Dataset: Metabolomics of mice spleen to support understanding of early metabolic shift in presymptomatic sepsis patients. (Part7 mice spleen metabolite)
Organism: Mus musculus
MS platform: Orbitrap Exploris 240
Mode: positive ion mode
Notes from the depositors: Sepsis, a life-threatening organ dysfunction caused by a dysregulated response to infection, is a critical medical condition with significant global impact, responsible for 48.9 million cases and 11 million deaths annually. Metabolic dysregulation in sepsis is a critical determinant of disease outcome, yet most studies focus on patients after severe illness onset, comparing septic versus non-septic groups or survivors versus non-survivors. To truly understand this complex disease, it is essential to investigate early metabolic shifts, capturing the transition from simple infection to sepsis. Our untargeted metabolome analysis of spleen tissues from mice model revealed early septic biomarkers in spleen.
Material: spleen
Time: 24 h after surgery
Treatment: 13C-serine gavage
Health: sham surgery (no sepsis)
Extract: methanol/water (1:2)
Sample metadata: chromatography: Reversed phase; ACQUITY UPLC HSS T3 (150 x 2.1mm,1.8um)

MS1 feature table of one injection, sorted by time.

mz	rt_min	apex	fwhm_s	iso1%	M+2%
892.157	7.60	3.0e5	3	120	-
354.285	7.60	1.8e5	9	-	-
88.968	7.60	1.8e5	12	-	-
251.185	7.60	1.6e5	5	-	-
207.138	7.61	8.7e5	3	-	-
395.251	7.61	3.0e5	3	-	-
669.369	7.62	1.1e6	3	-	-
203.128	7.62	1.0e6	3	-	-
461.291	7.62	9.0e5	3	-	-
216.196	7.62	7.7e5	3	-	-
439.278	7.62	6.2e5	3	-	-
669.118	7.62	6.1e5	5	131	-
238.178	7.62	4.7e5	3	-	-
225.110	7.62	4.4e5	4	-	-
185.117	7.62	3.6e5	10	-	-
217.143	7.62	3.2e5	6	-	-
213.149	7.62	2.8e5	37	-	-
686.048	7.62	2.2e5	3	-	-
505.317	7.63	9.4e5	3	-	-
181.122	7.63	9.4e5	3	-	-
483.304	7.63	8.6e5	3	58	-
743.418	7.63	3.1e5	4	-	-
139.112	7.63	1.8e5	6	-	-
177.127	7.63	1.6e5	8	-	-
245.100	7.63	1.5e5	10	-	-
527.330	7.64	8.0e5	3	64	-
549.343	7.64	7.5e5	3	-	-
683.212	7.66	1.5e6	3	-	-
205.143	7.66	1.4e6	3	-	-
381.254	7.66	1.3e6	3	-	-
819.652	7.66	1.1e6	3	-	-
820.655	7.66	1.0e6	3	-	-
571.357	7.66	5.5e5	3	-	-
593.370	7.66	4.4e5	3	-	-
223.132	7.66	2.2e5	6	-	-
241.141	7.67	6.1e5	4	-	-
186.149	7.67	5.7e5	4	-	-
824.648	7.67	3.9e5	5	-	-
187.133	7.67	3.7e5	3	-	-
201.148	7.67	3.5e5	7	-	-
137.096	7.67	3.2e5	5	-	-
271.190	7.67	3.0e5	7	-	-
209.115	7.67	2.7e5	3	-	-
311.183	7.67	2.4e5	6	-	-
365.303	7.67	1.6e5	5	-	-
257.222	7.68	1.3e6	3	-	-
315.134	7.68	7.3e5	3	-	-
337.116	7.68	6.9e5	3	-	-
144.138	7.68	6.5e5	3	-	-
279.204	7.68	4.4e5	3	-	-
367.269	7.68	3.2e5	3	-	-
169.122	7.68	2.9e5	18	-	-
536.406	7.68	2.9e5	3	-	-
256.191	7.68	2.4e5	4	-	-
173.117	7.68	2.1e5	4	-	-
163.075	7.69	8.1e5	4	-	-
384.296	7.69	3.4e5	4	-	-
239.128	7.69	3.0e5	3	-	-
261.110	7.69	2.7e5	3	-	-
353.266	7.69	2.2e5	9	-	-
436.254	7.70	2.3e5	3	-	-
117.091	7.70	1.9e5	3	-	-
259.238	7.71	1.7e6	3	-	-
235.169	7.71	2.5e5	3	-	-
217.122	7.72	5.1e5	3	-	-
267.195	7.72	4.3e5	3	-	-
200.164	7.72	3.9e5	3	-	-
259.190	7.72	2.8e5	3	-	-
227.164	7.72	2.2e5	9	-	-
495.224	7.73	1.3e6	3	-	-
299.062	7.73	6.1e5	5	-	-
183.138	7.73	2.6e5	3	-	-
378.212	7.74	1.3e6	3	-	-
596.580	7.74	1.1e6	3	-	-
113.060	7.74	9.1e5	5	-	-
304.175	7.74	7.8e5	3	-	-
794.770	7.74	7.7e5	3	158	-
596.830	7.74	6.0e5	3	-	-
298.178	7.75	1.5e6	3	-	-
243.195	7.75	1.4e6	3	-	-
177.055	7.75	1.3e6	3	-	-
242.212	7.75	1.2e6	3	-	-
227.212	7.75	8.7e5	3	-	-
95.085	7.75	7.5e5	5	-	-
246.222	7.75	4.1e5	3	-	-
199.180	7.75	4.0e5	5	-	-
123.080	7.75	2.6e5	22	-	-
135.080	7.77	1.7e6	3	-	-
107.049	7.77	1.1e6	3	-	-
762.836	7.77	7.6e5	4	-	-
889.976	7.77	5.4e5	3	-	-
763.121	7.77	4.8e5	5	-	-
821.442	7.77	4.7e5	6	-	-
97.101	7.77	4.6e5	3	-	-
203.086	7.77	3.8e5	12	-	-
119.086	7.77	2.4e5	4	-	-
226.951	7.77	2.2e5	74	-	-
115.075	7.77	2.1e5	13	-	-
109.101	7.78	8.6e5	5	-	-
821.517	7.78	7.9e5	4	-	-
